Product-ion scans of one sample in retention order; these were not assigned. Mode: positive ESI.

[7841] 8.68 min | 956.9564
mz <- c(624.3276, 683.3782, 859.1669, 859.3605, 939.1312, 950.7207, 953.2831, 953.5087, 953.8559, 953.8906, 954.3030, 954.3160, 954.3942, 954.6155, 955.1583, 955.2148, 955.2973, 955.4276)
intensity <- c(33, 33, 33, 33, 33, 33, 33, 33, 33, 33, 67, 33, 33, 33, 33, 67, 100, 100)

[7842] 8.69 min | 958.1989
mz <- c(184.0575, 953.8429, 953.9470, 955.3885, 955.5275, 955.9532, 956.0532, 958.1921)
intensity <- c(33, 33, 33, 33, 33, 33, 33, 100)

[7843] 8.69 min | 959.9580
mz <- c(184.0727, 184.0842, 862.0691, 955.0454, 955.1671, 955.2843, 955.7360, 955.8229, 955.8490, 955.9532, 956.1835, 956.7615, 956.8224, 957.0615, 957.2876, 957.9747, 958.4140, 959.9590)
intensity <- c(2, 2, 2, 2, 2, 2, 2, 2, 4, 2, 2, 4, 2, 4, 4, 4, 4, 100)

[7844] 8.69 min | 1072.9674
mz <- c(56.0499, 184.0689, 782.4535, 956.7442, 957.9485, 959.5280, 959.7543, 959.8588, 959.9241, 959.9546, 960.0547, 960.1810, 960.2855, 1068.4701, 1069.3477, 1071.0439, 1072.9532)
intensity <- c(25, 25, 25, 25, 25, 25, 25, 25, 25, 25, 25, 50, 25, 25, 25, 25, 100)

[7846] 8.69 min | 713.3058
mz <- c(55.0487, 70.0659, 72.0786, 74.0569, 84.0406, 86.0975, 101.0701, 102.0543, 104.0528, 129.0929, 130.0863, 184.0879, 215.1331, 223.0848, 223.9988, 224.8050, 682.6286, 682.9040)
intensity <- c(50, 100, 100, 50, 50, 50, 50, 100, 100, 50, 50, 50, 50, 50, 50, 50, 100, 100)

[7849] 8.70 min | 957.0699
mz <- c(817.5786, 817.9482, 857.5567, 857.6760, 857.7625, 857.7830, 857.8406, 857.8694, 857.9559, 934.2064, 953.3043, 953.4258, 953.5256, 954.3068, 954.5412, 955.1969, 955.3880, 957.0696)
intensity <- c(1, 1, 1, 2, 2, 1, 1, 1, 2, 2, 2, 4, 2, 2, 2, 2, 2, 100)

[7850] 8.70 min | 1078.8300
mz <- c(184.0669, 956.9479, 957.0870, 957.2001, 957.2783, 957.3174, 957.4131, 957.5219, 957.6566, 1073.2335, 1073.4545, 1075.3475, 1075.3937, 1075.7070, 1077.0763, 1078.8295)
intensity <- c(40, 20, 20, 40, 60, 40, 40, 40, 20, 20, 20, 40, 20, 20, 20, 100)

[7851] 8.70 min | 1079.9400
mz <- c(184.0669, 184.0783, 957.1653, 957.3000, 957.4044, 957.5045, 1074.3433, 1075.2231, 1075.2646, 1075.4167, 1075.5687, 1076.3247, 1076.6705, 1077.4268, 1079.9513)
intensity <- c(8, 8, 4, 8, 4, 4, 4, 4, 4, 4, 4, 4, 4, 4, 100)

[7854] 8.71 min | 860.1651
mz <- c(72.0762, 84.0832, 86.0936, 102.0572, 104.0528, 149.0763, 187.1395, 201.1186, 203.0703, 260.1058, 373.1772, 820.3051, 820.4338, 820.4620, 820.5626, 857.3880, 857.9806, 860.1758)
intensity <- c(10, 13, 10, 10, 19, 7, 7, 7, 7, 13, 17, 10, 10, 10, 10, 10, 10, 100)

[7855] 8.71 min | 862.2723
mz <- c(84.0393, 84.0793, 86.0936, 102.0501, 104.0543, 120.0849, 129.0961, 186.1259, 260.0945, 260.1171, 261.0880, 859.6690, 859.7596, 859.8709, 859.9904, 860.0563, 860.2748, 862.2667)
intensity <- c(2, 5, 2, 2, 5, 5, 2, 2, 2, 2, 2, 5, 5, 7, 5, 5, 5, 100)

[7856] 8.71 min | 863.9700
mz <- c(70.0670, 184.0631, 184.0783, 260.1035, 373.1637, 681.0984, 859.6608, 860.0728, 860.1511, 860.5510, 861.4457, 861.9531, 861.9737, 862.0480, 862.2543, 863.9593)
intensity <- c(25, 25, 25, 25, 25, 25, 25, 75, 25, 25, 25, 50, 25, 25, 25, 100)

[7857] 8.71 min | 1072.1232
mz <- c(129.1057, 260.0922, 373.2071, 782.4963, 861.9861, 864.1700, 909.8257, 953.0527, 953.0700, 1018.0336, 1062.5936, 1065.9126, 1068.2352, 1068.3409, 1068.3822, 1068.5017, 1068.6119, 1068.7498)
intensity <- c(50, 50, 50, 50, 50, 50, 50, 50, 50, 50, 50, 50, 75, 50, 100, 100, 100, 75)

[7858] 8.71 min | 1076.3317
mz <- c(668.4540, 1065.3208, 1071.4526, 1071.5585, 1071.5861, 1071.6826, 1071.7148, 1071.7655, 1071.8207, 1071.9633, 1072.0415, 1072.0691, 1072.1198, 1072.2025, 1072.3406, 1072.5707, 1072.9711, 1073.0862)
intensity <- c(33, 33, 33, 33, 67, 67, 100, 33, 33, 100, 33, 100, 33, 67, 33, 33, 33, 33)

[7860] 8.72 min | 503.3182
mz <- c(58.0634, 84.0805, 100.0709, 100.0863, 104.1058, 129.1024, 169.0998, 176.0869, 222.0449, 227.7387, 228.1631, 228.1758, 229.7471, 290.1769, 354.0677, 375.2075, 375.2347, 503.3196)
intensity <- c(4, 2, 4, 2, 4, 4, 4, 2, 4, 4, 4, 6, 4, 4, 6, 6, 6, 100)

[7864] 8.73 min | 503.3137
mz <- c(70.0658, 84.0766, 97.0326, 100.0709, 100.0849, 104.1001, 104.1087, 129.0944, 146.9767, 169.0961, 228.1609, 228.1801, 354.0571, 354.0782, 357.2079, 375.1966, 375.2157, 503.3133)
intensity <- c(2, 2, 3, 3, 2, 2, 3, 2, 2, 9, 3, 3, 7, 3, 3, 3, 7, 100)

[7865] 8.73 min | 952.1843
mz <- c(949.3204, 949.4330, 949.5196, 949.5586, 949.6582, 949.7708, 950.5375, 952.1975)
intensity <- c(6, 6, 7, 5, 12, 3, 2, 100)

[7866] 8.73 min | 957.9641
mz <- c(928.7333, 939.9484, 952.1671, 952.1932, 952.2886, 952.3362, 952.4143, 952.5184, 952.6268, 952.7309, 953.5292, 953.6246, 953.8156, 954.6664, 954.7750, 955.0789, 955.9737, 957.9603)
intensity <- c(5, 5, 5, 7, 9, 5, 9, 12, 12, 5, 5, 5, 5, 7, 7, 7, 7, 100)

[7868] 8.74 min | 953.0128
mz <- c(86.0976, 260.1129, 933.9326, 949.6773, 949.7726, 949.7986, 949.8722, 949.9329, 949.9848, 950.0887, 950.2274, 950.5176, 950.7516)
intensity <- c(12, 19, 12, 24, 48, 25, 100, 18, 27, 27, 15, 22, 36)

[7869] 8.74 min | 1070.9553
mz <- c(952.6287, 952.7545, 952.8629, 953.0841, 1067.7268, 1067.8645, 1067.9885, 1068.1171, 1068.1447, 1068.1584, 1069.1047, 1070.9572)
intensity <- c(4, 7, 17, 7, 5, 7, 8, 5, 4, 4, 4, 100)

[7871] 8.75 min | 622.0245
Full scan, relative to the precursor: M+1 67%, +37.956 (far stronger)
mz <- c(56.0468, 70.0648, 84.0407, 84.0820, 86.0989, 104.0544, 104.1031, 159.0697, 175.1208, 184.0633, 197.1154, 206.0471, 215.1313, 229.0920, 310.1827, 326.1252, 341.1863, 360.1307)
intensity <- c(33, 100, 33, 33, 33, 67, 67, 33, 33, 67, 33, 33, 33, 33, 33, 33, 33, 33)

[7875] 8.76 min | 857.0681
mz <- c(72.0797, 102.0514, 104.0485, 201.1345, 229.1171, 260.1011, 602.3438, 602.6784, 678.7237, 679.0569, 682.6355, 817.0759, 817.1924, 817.3250, 817.4535, 831.1951, 855.4711, 857.0748)
intensity <- c(17, 8, 12, 8, 9, 14, 18, 8, 19, 13, 11, 17, 57, 38, 59, 28, 23, 100)

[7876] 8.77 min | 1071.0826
mz <- c(857.1488, 857.2558, 857.3710, 857.4780, 1067.6927, 1067.7386, 1067.8627, 1067.9498, 1068.0004, 1068.0463, 1068.0647, 1068.1106, 1068.2255, 1068.2576, 1068.2852, 1068.3632, 1069.1855, 1071.0795)
intensity <- c(2, 3, 3, 2, 2, 2, 2, 3, 4, 2, 2, 2, 2, 2, 2, 2, 2, 100)

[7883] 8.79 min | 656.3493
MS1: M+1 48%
mz <- c(70.0635, 104.0987, 175.1038, 175.1243, 184.0649, 184.0782, 206.0548, 550.6768, 569.2913, 638.3228, 641.6858, 647.3581, 647.8230, 647.8588, 647.8730, 656.3561)
intensity <- c(14, 7, 7, 7, 7, 7, 7, 7, 14, 7, 7, 73, 14, 14, 7, 100)

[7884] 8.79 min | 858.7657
mz <- c(72.0785, 86.0948, 105.0500, 184.0802, 211.1040, 229.1108, 229.1236, 260.1079, 635.7018, 685.9071, 818.9448, 819.0414, 819.0695, 819.1982, 819.3309, 819.4235, 856.2975, 858.7665)
intensity <- c(13, 3, 3, 3, 3, 3, 3, 6, 6, 6, 6, 6, 6, 6, 6, 6, 6, 100)

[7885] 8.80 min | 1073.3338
mz <- c(104.1044, 184.0763, 858.7830, 858.8694, 858.9683, 859.0836, 935.9161, 1069.9991, 1070.0864, 1070.1187, 1070.2382, 1073.3480)
intensity <- c(2, 2, 4, 4, 2, 2, 2, 2, 2, 2, 2, 100)

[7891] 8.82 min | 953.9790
mz <- c(704.4092, 950.8580, 950.9880, 951.0920, 951.2003, 951.2437, 951.3217, 951.4604, 952.0847, 952.1627, 952.2017)
intensity <- c(15, 15, 15, 19, 100, 15, 19, 15, 19, 15, 19)

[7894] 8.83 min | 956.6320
mz <- c(72.0761, 175.1204, 184.0648, 184.0800, 260.1191, 704.7522, 953.4247, 953.5245, 953.5593, 953.6287, 953.6634, 953.7372, 953.7676, 953.8587, 953.8760, 953.9194, 954.9614, 956.6296)
intensity <- c(1, 1, 1, 1, 1, 1, 1, 1, 1, 2, 1, 1, 1, 1, 1, 1, 1, 100)

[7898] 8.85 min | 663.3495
mz <- c(56.0467, 70.0693, 72.0785, 84.0431, 84.0831, 86.0961, 101.0770, 102.0584, 104.0513, 120.0755, 129.0944, 129.1039, 136.0789, 184.0686, 187.1412, 654.3519, 654.3807, 663.3476)
intensity <- c(16, 48, 24, 32, 24, 32, 16, 16, 24, 16, 16, 32, 16, 16, 16, 49, 100, 40)

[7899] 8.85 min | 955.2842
mz <- c(56.0488, 70.0611, 86.0961, 104.1101, 175.1111, 184.0610, 184.0743, 367.1344, 686.3041, 951.8806, 951.9846, 952.1884, 952.3141, 953.2120, 953.2901, 953.3335, 953.7414, 955.2869)
intensity <- c(2, 2, 4, 2, 2, 2, 4, 2, 4, 4, 4, 4, 4, 4, 4, 4, 4, 100)

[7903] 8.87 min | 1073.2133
mz <- c(184.0801, 244.1340, 1069.7183, 1069.8792, 1069.9849, 1070.1182, 1070.2054, 1070.8722, 1073.2186)
intensity <- c(1, 1, 1, 1, 1, 1, 1, 1, 100)

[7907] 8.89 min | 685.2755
mz <- c(70.0588, 86.0936, 184.0727, 221.0746, 246.1166, 263.1402, 302.1131, 341.0329, 356.0593, 429.0740, 429.0944, 430.0876, 430.1079, 564.2637, 598.2645, 607.3002, 641.3020, 668.2836)
intensity <- c(6, 6, 12, 6, 6, 100, 6, 6, 6, 6, 6, 16, 12, 9, 35, 92, 85, 9)

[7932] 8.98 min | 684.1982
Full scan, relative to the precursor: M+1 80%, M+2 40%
mz <- c(70.0681, 86.0909, 104.0513, 129.1040, 184.0705, 207.0322, 221.0826, 295.0999, 341.0169, 341.0454, 355.0731, 429.0880, 640.2553, 640.2766, 640.3051, 640.3726, 648.2376, 684.2039)
intensity <- c(26, 16, 16, 16, 16, 16, 16, 26, 33, 16, 33, 100, 26, 16, 16, 16, 16, 42)

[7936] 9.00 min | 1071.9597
mz <- c(184.0684, 204.0904, 260.1052, 685.2510, 937.7425, 958.2938, 965.0614, 973.9961, 974.0838, 1035.8818, 1053.8009, 1053.8511, 1062.9165, 1068.0997, 1068.3752, 1068.4211, 1068.6279, 1071.9609)
intensity <- c(3, 2, 2, 2, 2, 2, 2, 2, 2, 2, 2, 3, 2, 2, 3, 2, 3, 100)

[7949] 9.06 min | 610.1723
mz <- c(70.0635, 72.0774, 86.0883, 101.0701, 104.1044, 184.0726, 206.0489, 206.0589, 221.0807, 281.0391, 355.0681, 371.0953, 415.0325, 427.2100, 573.8976, 591.9020, 592.0148, 610.1636)
intensity <- c(19, 7, 7, 7, 12, 100, 12, 12, 25, 19, 72, 12, 12, 12, 12, 12, 12, 19)

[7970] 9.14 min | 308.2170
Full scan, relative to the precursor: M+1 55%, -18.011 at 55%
mz <- c(46.0641, 59.0591, 59.0634, 70.0305, 70.0658, 72.0427, 72.0820, 76.0202, 84.0495, 84.0792, 86.0908, 96.0495, 97.0298, 101.1024, 112.1141, 114.0927, 129.1359, 222.1306)
intensity <- c(36, 64, 36, 36, 100, 36, 100, 64, 64, 100, 36, 36, 64, 36, 100, 64, 64, 64)

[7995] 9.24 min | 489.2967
mz <- c(59.0558, 70.0681, 84.0804, 86.0960, 104.1028, 125.0016, 129.1342, 146.9799, 156.0706, 164.9174, 168.9534, 184.0666, 184.0761, 191.0697, 206.0586, 415.2093, 415.2322, 489.2978)
intensity <- c(29, 29, 29, 29, 29, 29, 29, 50, 29, 29, 29, 50, 79, 29, 100, 50, 50, 100)

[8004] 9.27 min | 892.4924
mz <- c(86.0909, 184.0724, 204.0927, 503.2848, 598.2499, 685.2775, 747.9557, 757.9850, 776.8727, 794.8354, 794.9147, 794.9781, 825.4154, 834.9951, 855.9681, 856.6465, 856.9756, 892.4790)
intensity <- c(3, 5, 5, 3, 3, 5, 3, 3, 3, 3, 3, 3, 3, 3, 3, 3, 3, 100)

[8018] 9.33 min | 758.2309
mz <- c(70.0646, 70.0740, 86.0921, 133.0632, 184.0628, 184.0723, 206.0486, 221.0637, 281.0363, 281.0528, 281.0670, 295.0901, 309.1606, 355.0782, 429.0964, 429.1139, 503.0796, 503.1143)
intensity <- c(29, 29, 29, 29, 50, 29, 29, 29, 50, 100, 79, 29, 29, 50, 100, 50, 50, 100)

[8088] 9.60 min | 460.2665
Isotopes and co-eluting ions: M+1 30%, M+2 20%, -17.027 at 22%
mz <- c(46.0640, 87.0412, 119.0796, 119.0903, 129.0542, 135.0725, 135.0806, 164.9299, 286.0832, 355.0565, 363.3096, 443.2469)
intensity <- c(50, 50, 100, 50, 50, 50, 50, 50, 50, 50, 50, 50)

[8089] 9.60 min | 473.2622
mz <- c(59.0590, 206.0624)
intensity <- c(100, 100)

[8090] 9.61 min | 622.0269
mz <- c(72.0760, 184.0702, 195.0898, 206.0483, 222.0276, 539.9976, 540.0204, 620.0877, 622.0278)
intensity <- c(1, 1, 1, 1, 1, 2, 2, 1, 100)

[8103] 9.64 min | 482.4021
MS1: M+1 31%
mz <- c(89.0548, 89.0614, 133.0908, 177.1045, 283.1747, 402.1395)
intensity <- c(33, 33, 100, 33, 33, 33)

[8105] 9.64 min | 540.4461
mz <- c(133.0843, 327.2088, 359.1304)
intensity <- c(100, 50, 50)

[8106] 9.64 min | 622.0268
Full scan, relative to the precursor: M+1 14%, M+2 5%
mz <- c(341.9983, 539.9983)
intensity <- c(100, 100)

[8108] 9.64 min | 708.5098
mz <- c(368.1527, 607.3718, 630.2990, 654.7903, 661.3511, 663.4451, 663.4741, 663.4922, 672.7142)
intensity <- c(17, 17, 17, 17, 17, 52, 100, 17, 17)

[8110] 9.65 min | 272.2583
mz <- c(46.0650, 59.0623, 70.0657, 86.0960, 110.0746, 111.0749, 125.0032, 140.0847, 165.9911, 167.9995, 168.0123, 175.1184, 176.0662, 184.0704, 230.1326, 230.1496, 254.1029, 254.2485)
intensity <- c(26, 26, 26, 26, 26, 26, 26, 26, 50, 26, 50, 26, 26, 100, 26, 26, 26, 100)

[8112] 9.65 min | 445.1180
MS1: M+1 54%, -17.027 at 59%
mz <- c(73.0456, 153.0622, 206.0505, 288.8544, 324.9731, 340.9854, 341.0166, 408.8257)
intensity <- c(100, 100, 52, 52, 52, 52, 100, 52)

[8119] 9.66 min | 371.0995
mz <- c(83.0464, 129.0512, 266.9992)
intensity <- c(50, 100, 50)

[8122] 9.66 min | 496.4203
mz <- c(89.0561, 133.0891, 283.1604, 338.9955)
intensity <- c(100, 100, 100, 100)

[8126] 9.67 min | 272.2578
mz <- c(184.0666, 272.2601)
intensity <- c(100, 100)

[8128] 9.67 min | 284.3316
mz <- c(53.0333, 60.0404)
intensity <- c(100, 100)

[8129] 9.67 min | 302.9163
mz <- c(112.1111)
intensity <- c(100)

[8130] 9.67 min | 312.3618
mz <- c(190.9434)
intensity <- c(100)

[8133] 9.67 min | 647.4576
mz <- c(611.7396, 611.8577, 647.4646)
intensity <- c(50, 25, 100)

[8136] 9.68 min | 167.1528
mz <- c(83.0566, 84.9978, 104.0541, 109.0758, 110.0819, 121.0413)
intensity <- c(50, 50, 50, 100, 50, 50)

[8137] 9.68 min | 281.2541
mz <- c(55.0528, 83.0797, 88.0181, 149.0194, 151.0211, 184.0723, 244.9315, 265.0099)
intensity <- c(50, 50, 100, 50, 50, 50, 50, 50)

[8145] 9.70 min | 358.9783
mz <- c(88.0208, 116.0584, 128.9491, 184.0686, 185.0613, 185.0804, 342.0920)
intensity <- c(33, 67, 33, 100, 33, 33, 33)

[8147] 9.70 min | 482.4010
mz <- c(89.0574, 133.0843, 133.0925, 177.1065, 177.1177, 283.1559, 283.1748)
intensity <- c(33, 100, 33, 33, 67, 67, 33)

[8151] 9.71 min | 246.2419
mz <- c(70.0646, 88.0749, 106.0866, 228.2224, 246.2397)
intensity <- c(50, 100, 50, 50, 100)

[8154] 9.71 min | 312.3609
mz <- c(164.9266, 312.3637)
intensity <- c(50, 100)

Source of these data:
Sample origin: Homo sapiens
Mass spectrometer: ABI Sciex 6600 TripleTOF
Run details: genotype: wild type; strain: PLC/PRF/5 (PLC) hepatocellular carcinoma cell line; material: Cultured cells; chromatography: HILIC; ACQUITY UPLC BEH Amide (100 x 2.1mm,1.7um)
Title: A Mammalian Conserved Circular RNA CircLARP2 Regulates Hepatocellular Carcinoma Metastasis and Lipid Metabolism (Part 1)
